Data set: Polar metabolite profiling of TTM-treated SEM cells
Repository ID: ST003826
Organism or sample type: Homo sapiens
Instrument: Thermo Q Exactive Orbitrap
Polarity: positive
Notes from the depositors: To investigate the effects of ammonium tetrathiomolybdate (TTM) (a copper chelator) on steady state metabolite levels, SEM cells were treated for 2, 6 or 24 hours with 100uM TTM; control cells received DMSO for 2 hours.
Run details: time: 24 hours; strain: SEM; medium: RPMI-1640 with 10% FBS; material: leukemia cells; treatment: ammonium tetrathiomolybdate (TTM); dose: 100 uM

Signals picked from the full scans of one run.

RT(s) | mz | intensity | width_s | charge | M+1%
206 | 240.107 | 2.1e5 | 31 | - | -
206 | 229.091 | 2.1e5 | 34 | - | -
206 | 400.245 | 2.1e5 | 25 | - | -
206 | 155.107 | 2.0e5 | 36 | - | -
206 | 254.067 | 1.8e5 | 66 | - | -
206 | 123.081 | 1.7e5 | 22 | - | -
206 | 82.053 | 1.6e5 | 8 | - | -
206 | 222.077 | 1.5e5 | 17 | - | -
206 | 87.623 | 1.3e5 | 26 | - | -
208 | 281.114 | 2.6e5 | 54 | - | -
208 | 101.071 | 2.6e5 | 6 | - | -
208 | 118.123 | 2.4e5 | 22 | - | -
208 | 520.510 | 1.9e5 | 11 | - | -
208 | 184.074 | 1.7e5 | 5 | - | -
208 | 791.628 | 1.7e5 | 8 | - | -
208 | 295.093 | 1.6e5 | 10 | - | -
208 | 731.608 | 1.3e5 | 14 | - | -
209 | 846.907 | 6.3e5 | 14 | 1 | 51
209 | 195.077 | 4.4e5 | 58 | - | -
209 | 354.076 | 4.2e5 | 21 | - | -
209 | 242.103 | 4.0e5 | 21 | - | -
209 | 412.938 | 3.4e5 | 32 | - | -
209 | 172.117 | 3.2e5 | 108 | - | -
209 | 142.621 | 2.9e5 | 18 | - | -
209 | 272.077 | 2.8e5 | 25 | - | -
209 | 237.049 | 2.5e5 | 6 | - | -
209 | 313.176 | 2.1e5 | 22 | - | -
209 | 190.098 | 1.9e5 | 22 | - | -
209 | 136.087 | 1.8e5 | 9 | - | -
209 | 447.943 | 1.7e5 | 11 | - | -
209 | 524.372 | 1.6e5 | 9 | - | -
209 | 139.039 | 1.6e5 | 13 | - | -
209 | 284.077 | 1.6e5 | 34 | - | -
209 | 89.108 | 1.2e5 | 13 | - | -
210 | 104.071 | 8.0e5 | 54 | - | -
210 | 122.072 | 6.8e5 | 14 | - | -
210 | 411.946 | 3.9e5 | 32 | - | -
210 | 290.270 | 2.7e5 | 152 | - | -
210 | 229.200 | 1.7e5 | 36 | - | -
210 | 209.013 | 1.5e5 | 15 | - | -
